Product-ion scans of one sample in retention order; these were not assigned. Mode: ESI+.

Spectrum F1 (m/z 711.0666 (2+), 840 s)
71.0370(135);88.0635(68);177.0434(999);179.0404(714);181.0376(53);264.2681(105);283.0494(116);285.0466(121);287.0429(49);336.0522(42)

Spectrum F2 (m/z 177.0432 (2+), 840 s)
94.8989(91);94.9008(76);112.9102(46);116.9718(79);118.9674(114);135.9263(506);153.9367(999);171.9471(112)

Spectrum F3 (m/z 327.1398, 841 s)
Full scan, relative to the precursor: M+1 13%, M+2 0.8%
59.0606(999);137.0457(39)

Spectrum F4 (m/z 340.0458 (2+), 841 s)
59.0606(154);71.0371(42);72.0807(999);73.0340(44);137.0457(359)

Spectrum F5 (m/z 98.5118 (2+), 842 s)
57.0449(71);72.9370(91);77.9986(129);86.5055(50);87.0040(999);90.9475(112);96.0092(92);108.9582(48);113.9636(531);131.9743(179)

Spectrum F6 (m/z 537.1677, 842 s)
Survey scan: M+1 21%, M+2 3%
137.0457(999)

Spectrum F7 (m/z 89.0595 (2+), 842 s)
72.9370(310);74.9975(393);75.4960(160);77.9987(143);84.0028(166);87.0040(999);89.0596(306);90.9476(347);96.0092(136);108.9582(320)

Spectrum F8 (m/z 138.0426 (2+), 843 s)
95.0433(35);110.0349(21);111.0381(57);120.0385(47);138.0430(999)

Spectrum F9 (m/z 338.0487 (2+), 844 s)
56.0498(549);63.0066(153);71.0370(216);104.0528(235);106.0486(710);182.0811(164);183.0845(217);188.0704(999);189.0742(143);205.0971(198)

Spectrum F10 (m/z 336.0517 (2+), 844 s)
56.0497(397);61.0108(138);101.0709(50);104.0527(755);120.0807(46);130.0650(36);146.0599(69);159.0916(65);188.0704(999);205.0970(175)

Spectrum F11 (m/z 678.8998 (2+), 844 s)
121.0283(112);126.0548(294);138.0549(209);144.0654(222);186.0759(214);204.0864(131);252.2680(107);264.2679(999);274.0915(85);282.2784(131)

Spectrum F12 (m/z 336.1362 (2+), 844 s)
56.0497(385);61.0108(130);101.0709(49);104.0527(749);120.0807(45);130.0650(40);146.0599(74);159.0915(61);188.0704(999);205.0969(164)

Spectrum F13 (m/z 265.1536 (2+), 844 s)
72.0808(37);102.0913(23);118.0861(23);120.0807(999)

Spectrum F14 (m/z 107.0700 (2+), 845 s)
56.7559(34);63.0442(61);66.7046(32);70.9256(34);76.3207(33);78.3161(39);81.0625(43);87.5280(31);89.0596(999);124.8272(35)

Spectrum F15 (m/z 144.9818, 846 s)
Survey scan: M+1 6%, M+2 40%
62.9292(155);103.9554(47);121.9661(999);144.9822(26)

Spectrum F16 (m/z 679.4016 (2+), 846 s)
121.0283(114);126.0548(330);138.0549(224);144.0654(265);186.0759(208);204.0864(133);252.2680(104);264.2679(999);265.2714(250);282.2784(131)

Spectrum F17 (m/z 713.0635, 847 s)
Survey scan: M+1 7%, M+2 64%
71.0370(136);73.0340(59);88.0635(81);177.0434(879);179.0404(999);181.0374(198);264.2678(56);283.0490(70);285.0465(181);287.0434(102)

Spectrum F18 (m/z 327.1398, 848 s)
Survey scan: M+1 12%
59.0606(999);137.0457(33)

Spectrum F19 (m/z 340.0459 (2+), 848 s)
71.0371(999);72.0806(559);73.0340(749);107.1296(436);150.1594(490);172.4795(419);231.2230(447);308.3105(496);309.9666(554);323.4954(445)

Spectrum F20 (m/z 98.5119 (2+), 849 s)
57.0450(84);72.9371(90);74.9975(55);77.9986(105);87.0040(999);87.5057(45);90.9476(123);96.0093(150);108.9581(56);113.9636(479)

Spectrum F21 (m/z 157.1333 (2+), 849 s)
74.9309(72);81.0698(354);84.0443(54);98.0963(367);101.0709(117);111.0076(37);115.9640(77);140.1069(326);150.9688(42);157.1334(999)

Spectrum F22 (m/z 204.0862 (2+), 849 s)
60.0446(333);84.0443(510);96.0443(302);97.0284(134);98.0600(294);126.0549(999);127.0388(81);138.0549(726);144.0655(981);186.0759(88)

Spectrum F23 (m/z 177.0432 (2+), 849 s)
60.0446(47);94.8990(90);94.9008(71);112.9092(69);116.9718(88);118.9674(111);135.9263(572);153.9367(999);171.9475(126)

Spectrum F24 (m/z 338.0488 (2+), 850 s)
56.0496(234);71.0371(999);73.0340(275);132.0805(194);159.0917(244);177.0440(190);183.0844(590);188.0704(671);256.2630(307);355.6268(180)

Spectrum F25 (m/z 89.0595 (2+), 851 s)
72.9371(347);74.9975(270);75.4960(171);77.9986(109);84.0028(132);87.0040(999);89.0596(284);90.9476(444);96.0092(155);108.9582(247)

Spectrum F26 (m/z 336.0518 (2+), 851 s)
56.0497(448);86.0963(158);104.0527(719);120.0807(345);130.0651(125);132.0807(111);159.0915(755);170.0599(371);188.0704(999);205.0970(205)

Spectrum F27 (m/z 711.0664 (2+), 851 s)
71.0370(163);88.0636(80);177.0434(999);179.0404(595);181.0372(68);264.2680(42);283.0492(99);285.0462(153);336.0524(38);338.0493(67)

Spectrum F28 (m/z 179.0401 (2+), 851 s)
96.8962(243);114.9069(37);118.9674(101);137.0459(53);137.0825(37);137.9228(589);138.0429(37);138.0492(120);155.9333(999);173.9440(107)

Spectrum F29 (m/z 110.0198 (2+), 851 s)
77.9986(100);86.5055(46);87.0040(999);87.5060(23);90.9476(28);96.0092(138);113.9636(213)

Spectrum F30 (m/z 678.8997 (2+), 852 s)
121.0283(113);126.0548(290);138.0549(198);144.0654(217);186.0759(184);204.0863(122);252.2680(102);264.2679(999);274.0915(92);282.2784(125)

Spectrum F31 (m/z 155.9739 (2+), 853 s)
70.9578(279);72.9371(91);88.9683(124);90.9476(77);111.9843(334);129.9949(74);132.9581(722);150.9687(999);155.9741(78);173.9848(58)

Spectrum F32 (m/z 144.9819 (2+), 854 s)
62.9292(163);67.9349(22);103.9555(56);121.9661(999);126.9719(37);144.9822(34)

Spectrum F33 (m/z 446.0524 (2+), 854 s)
52.0872(35);71.0370(385);73.0340(152);88.0636(176);90.0606(38);177.0433(716);179.0404(999);181.0374(231);246.1334(41);430.0273(28)

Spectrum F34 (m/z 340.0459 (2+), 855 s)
69.7906(279);71.0371(999);73.0340(463);209.7018(257);220.3234(264);247.7501(291);268.7802(266);283.8902(267);293.1645(258);361.0629(263)

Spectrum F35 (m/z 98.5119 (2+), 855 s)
57.0449(70);72.9371(104);77.9987(158);81.0698(131);87.0040(999);90.9476(95);96.0092(119);108.9582(73);113.9636(608);131.9742(259)

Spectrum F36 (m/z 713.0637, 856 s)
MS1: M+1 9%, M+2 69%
71.0370(142);73.0340(72);88.0635(78);177.0434(963);179.0404(999);181.0374(229);283.0495(80);285.0462(142);287.0433(91);338.0491(56)

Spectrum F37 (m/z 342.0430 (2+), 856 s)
71.0371(286);73.0340(589);86.0964(999);116.0706(663);166.2556(155);182.1250(153);240.8705(153);248.2370(178);258.8205(156);361.5293(179)

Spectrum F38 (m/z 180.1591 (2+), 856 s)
57.0701(317);89.0597(999);101.0961(425);107.0700(212);111.0076(282);116.9720(341);122.1040(202);156.9692(467);158.7066(258);172.7796(233)

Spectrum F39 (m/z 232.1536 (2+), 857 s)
60.0810(87);85.0283(999);144.1021(28);167.9508(27);173.0807(111);174.1275(23);232.1539(132)

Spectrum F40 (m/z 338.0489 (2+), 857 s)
67.6213(154);71.0370(999);73.0340(202);131.1118(155);143.8321(153);154.0862(236);173.5632(170);183.0845(266);249.2391(145);359.1772(169)

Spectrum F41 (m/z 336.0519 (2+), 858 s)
56.0497(314);61.0108(103);71.0370(104);86.0963(999);104.0527(496);120.0807(953);143.1178(416);159.0918(262);188.0704(854);205.0972(74)

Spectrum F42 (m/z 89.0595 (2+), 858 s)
72.9371(331);74.9976(317);75.4959(116);77.9987(108);86.5055(130);87.0040(999);89.0596(292);90.9476(338);96.0092(128);108.9582(254)

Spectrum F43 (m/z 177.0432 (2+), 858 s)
94.8988(74);94.9007(73);112.9094(61);116.9719(71);118.9674(91);135.9260(494);153.9368(999);171.9472(103)

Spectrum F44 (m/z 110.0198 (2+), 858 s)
72.9370(28);77.9987(119);86.5055(61);87.0040(999);87.5059(40);90.9476(26);96.0092(138);113.9636(230);131.9742(143)

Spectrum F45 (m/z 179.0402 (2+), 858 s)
96.8961(167);114.9071(33);117.5469(36);118.9672(125);120.9649(41);137.9227(681);155.9333(999);161.0959(39);173.9438(150);179.0364(33)

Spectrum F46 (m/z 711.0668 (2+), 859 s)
71.0370(134);73.0340(34);88.0635(71);177.0434(999);179.0404(666);181.0376(61);283.0492(103);285.0463(134);336.0523(32);338.0496(55)

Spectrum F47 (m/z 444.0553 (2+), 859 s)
52.0871(26);71.0370(403);73.0340(26);88.0634(153);177.0434(999);179.0404(580);219.1123(36);253.8198(26);289.9290(26);463.9230(26)

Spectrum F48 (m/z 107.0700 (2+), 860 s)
54.7499(27);61.0842(24);63.0441(50);70.1132(25);74.5000(25);74.5750(23);89.0596(999);110.2198(31);112.0142(28);120.4364(31)

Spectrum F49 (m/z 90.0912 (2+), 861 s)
70.0651(60);72.0807(999);90.0912(612)

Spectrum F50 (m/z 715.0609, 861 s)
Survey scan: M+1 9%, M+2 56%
71.0370(150);73.0340(63);88.0636(47);177.0434(569);179.0404(999);181.0374(440);285.0465(129);287.0433(115);289.0404(33);340.0462(34)

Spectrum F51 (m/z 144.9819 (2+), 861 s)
62.9292(155);103.9555(45);121.9660(999);126.9719(25);144.9821(28)

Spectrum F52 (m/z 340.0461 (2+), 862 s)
71.0371(999);73.0340(809);95.8632(190);104.0126(194);112.1201(182);166.4304(196);179.0408(319);194.4061(202);216.0277(188);258.6426(232)

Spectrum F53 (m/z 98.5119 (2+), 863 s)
57.0450(73);72.9371(99);77.9987(50);81.0699(55);87.0040(999);90.9476(98);96.0092(226);108.9582(70);113.9636(514);131.9742(250)

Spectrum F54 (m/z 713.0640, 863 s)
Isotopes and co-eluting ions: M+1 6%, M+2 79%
71.0370(190);88.0635(90);177.0433(823);179.0404(999);181.0373(231);283.0491(64);285.0462(162);287.0433(81);338.0493(75);340.0464(74)

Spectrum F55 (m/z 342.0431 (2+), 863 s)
71.0371(336);73.0340(786);86.0963(999);98.8978(183);116.0706(328);135.4245(177);143.4286(176);155.2062(199);227.2655(191);362.1909(192)

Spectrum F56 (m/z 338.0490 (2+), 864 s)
71.0371(853);73.0341(221);96.9951(153);141.9935(126);154.0862(426);155.0894(403);177.0434(190);182.0810(471);183.0843(999);187.9410(124)

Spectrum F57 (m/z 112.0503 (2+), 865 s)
69.0447(33);70.9418(5);70.9578(7);89.0018(20);94.0399(12);95.0239(88);98.0071(18);112.0504(999);117.9594(6)

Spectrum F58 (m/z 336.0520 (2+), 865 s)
56.0497(77);71.0371(101);72.0807(74);86.0963(920);104.0528(138);120.0807(999);136.0757(391);188.0706(190);221.9548(71);223.1076(117)

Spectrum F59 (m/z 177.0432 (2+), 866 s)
94.8990(117);94.9009(54);112.9103(45);116.9718(76);118.9674(107);135.9262(512);153.9368(999);171.9473(127)

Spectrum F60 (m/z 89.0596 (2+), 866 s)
72.9370(336);74.9976(367);75.4960(176);77.9986(135);84.0028(103);87.0040(999);89.0596(285);90.9476(398);96.0092(141);108.9582(258)

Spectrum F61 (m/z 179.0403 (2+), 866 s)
78.0329(23);81.0695(21);96.8961(176);114.9067(38);118.9672(29);119.0855(22);137.9228(552);142.4075(25);155.9333(999);173.9440(133)

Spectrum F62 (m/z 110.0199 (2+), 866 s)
66.4907(21);72.9370(22);77.9987(120);86.5056(49);87.0040(999);87.5060(30);90.9476(29);96.0092(134);113.9636(236)

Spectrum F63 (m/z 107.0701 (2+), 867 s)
56.8045(25);63.0442(65);69.4362(25);73.9448(25);79.0541(173);89.0596(999);95.0490(37);103.3558(27);107.0703(34);108.8559(26)

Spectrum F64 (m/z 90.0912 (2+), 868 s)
70.0651(60);72.0807(999);88.0042(21);90.0913(622);97.0095(23)

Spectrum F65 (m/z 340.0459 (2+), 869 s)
71.0370(69);73.0339(165);111.5794(44);130.0651(999);143.0727(72);217.0258(43);235.0365(55);253.9685(45);278.6176(42);354.7454(46)

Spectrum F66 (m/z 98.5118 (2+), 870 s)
56.0497(65);57.0450(77);72.9370(97);77.9986(115);87.0039(999);90.9475(71);96.0092(139);108.9581(82);113.9636(535);131.9742(176)

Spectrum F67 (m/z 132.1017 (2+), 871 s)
62.9292(71);86.0963(93);90.9031(845);102.0912(999);104.0574(76);108.9137(131);117.0571(49);121.9660(54);132.1017(373);149.9402(157)

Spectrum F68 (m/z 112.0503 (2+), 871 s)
69.0447(31);70.9418(7);70.9578(8);89.0018(18);94.0398(8);95.0239(84);98.0071(16);112.0504(999);117.9594(6)

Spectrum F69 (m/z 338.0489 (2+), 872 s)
71.0370(129);96.9951(92);130.0650(999);154.0860(117);155.0894(140);182.0809(233);183.0843(206);217.0269(135);235.9743(100);251.9711(87)

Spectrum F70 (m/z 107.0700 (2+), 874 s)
79.0541(999);89.0596(71);95.0490(55);105.0446(39)

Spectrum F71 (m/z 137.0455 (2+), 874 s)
94.0399(11);94.0650(24);110.0348(19);110.0599(7);119.0351(14);137.0457(999)

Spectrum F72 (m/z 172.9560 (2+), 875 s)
90.9031(466);108.9136(101);126.9243(24);131.9296(557);149.9402(999);167.9507(56)

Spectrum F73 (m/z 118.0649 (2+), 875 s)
58.0653(16);59.0731(24);72.0807(7);76.9279(14);77.0385(42);86.0962(6);91.0541(47);95.0490(216);105.0446(155);118.0650(999)

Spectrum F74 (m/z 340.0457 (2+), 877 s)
73.0340(69);120.0807(113);130.0651(999);132.0804(56);143.0729(69);208.0825(66);219.0222(42);237.0329(64);257.9815(114);298.9892(89)

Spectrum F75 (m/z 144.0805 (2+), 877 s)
95.0490(14);98.0599(28);103.0541(662);117.0697(35);144.0807(999)

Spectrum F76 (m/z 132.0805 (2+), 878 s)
86.0963(999);90.9031(55);104.0575(21);132.0807(76)

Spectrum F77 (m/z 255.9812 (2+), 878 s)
103.0541(92);120.0807(999);131.0490(83);176.0155(72);194.9657(61);209.9765(172);210.9605(94);237.9711(56);238.0155(38);255.9816(70)

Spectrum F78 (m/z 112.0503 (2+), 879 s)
69.0447(34);94.0398(10);95.0239(91);98.0071(5);112.0504(999)

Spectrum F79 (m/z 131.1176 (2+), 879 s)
72.0443(44);72.0807(168);89.9063(20);103.0541(999);114.0912(345);131.1177(55)

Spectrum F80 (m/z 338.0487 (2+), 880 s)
71.0370(158);96.9952(115);120.0807(177);130.0651(999);154.0862(208);155.0896(266);182.0811(430);183.0844(431);217.0269(136);255.9816(157)

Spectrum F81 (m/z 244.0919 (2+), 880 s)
112.0504(999);120.0807(34)

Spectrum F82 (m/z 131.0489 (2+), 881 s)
72.0443(30);72.0807(103);89.9063(22);103.0541(999);114.0913(213);131.0491(61)

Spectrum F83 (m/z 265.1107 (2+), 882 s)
81.0446(45);86.0963(153);122.0711(999);144.0476(245);223.9977(43);242.0079(36)

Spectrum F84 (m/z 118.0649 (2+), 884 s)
58.0653(25);59.0732(24);76.9279(26);77.0385(56);91.0542(34);95.0491(324);100.0756(29);101.0597(22);105.0447(247);118.0650(999)

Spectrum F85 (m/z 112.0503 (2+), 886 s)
69.0447(35);94.0399(13);95.0239(96);112.0504(999)

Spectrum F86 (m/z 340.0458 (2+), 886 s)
57.0701(317);71.0370(999);73.0340(219);119.7156(178);130.0651(392);194.0113(230);205.4569(183);257.9817(313);262.2202(184);303.5918(193)

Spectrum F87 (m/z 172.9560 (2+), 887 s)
86.0963(980);90.9031(449);108.9137(97);126.9242(28);131.9297(543);132.1018(131);149.9403(999);167.9508(59)

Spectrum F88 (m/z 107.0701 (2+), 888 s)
79.0542(999);89.0596(128);95.0491(50);105.0446(35)

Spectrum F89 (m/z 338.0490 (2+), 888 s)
69.0697(87);71.0371(799);96.9951(132);104.2739(95);120.3992(99);154.0861(769);154.2062(100);155.0896(514);182.0812(894);183.0845(999)

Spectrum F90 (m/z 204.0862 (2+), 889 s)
60.0446(150);84.0443(657);96.0443(214);97.0283(114);98.0600(233);126.0549(986);138.0549(999);144.0654(722);168.0654(85);186.0761(74)

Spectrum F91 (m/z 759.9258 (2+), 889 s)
126.0549(318);138.0549(215);144.0654(228);186.0760(278);204.0865(196);252.2681(103);264.2680(999);265.2714(86);274.0916(94);282.2785(119)

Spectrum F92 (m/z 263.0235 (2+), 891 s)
70.0651(242);86.0963(999);116.0705(242);120.0807(275);221.9975(205);240.0080(216)

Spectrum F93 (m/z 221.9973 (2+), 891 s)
69.0699(25);86.0963(999);126.0549(35);138.0549(51);144.0654(23);221.9977(22);240.0079(26)

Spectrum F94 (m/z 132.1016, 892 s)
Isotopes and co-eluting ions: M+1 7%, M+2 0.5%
86.0963(999);132.1018(26)

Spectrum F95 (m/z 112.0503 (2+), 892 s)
69.0447(32);94.0399(9);95.0239(93);112.0504(999)

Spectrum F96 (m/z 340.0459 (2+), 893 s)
71.0370(194);73.0340(343);86.0960(112);112.8957(741);114.8927(999);116.8907(473);185.9504(101);232.8572(127);236.1368(106);270.1889(93)

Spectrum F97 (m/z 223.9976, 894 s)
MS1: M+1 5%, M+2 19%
86.0963(999);223.9978(41)

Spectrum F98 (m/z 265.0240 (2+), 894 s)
81.0446(38);86.0963(184);122.0711(999);144.0476(243);223.9977(61);242.0080(53)

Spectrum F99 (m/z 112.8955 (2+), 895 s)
70.0480(8);70.0651(51);71.9402(23);81.8699(6);90.0007(7);95.0434(5);96.0209(9);96.0272(45);96.0807(37);112.8956(999)

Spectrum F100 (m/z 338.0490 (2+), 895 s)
71.0370(59);96.9952(40);112.8956(999);114.8929(885);116.8908(104);154.0862(64);155.0895(58);182.0809(87);183.0845(84)

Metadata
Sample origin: Mus musculus
Acquired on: Thermo Exactive Plus Orbitrap
Time: 9 h
Method: HILIC, positive mode
Treatment: cystine starvation plus LPS
Material: bone marrow-derived macrophages
Genotype: wild type
Run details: chromatography: HILIC; XBridge BEH Amide (150 x 2.1mm, 2.5um)
Title: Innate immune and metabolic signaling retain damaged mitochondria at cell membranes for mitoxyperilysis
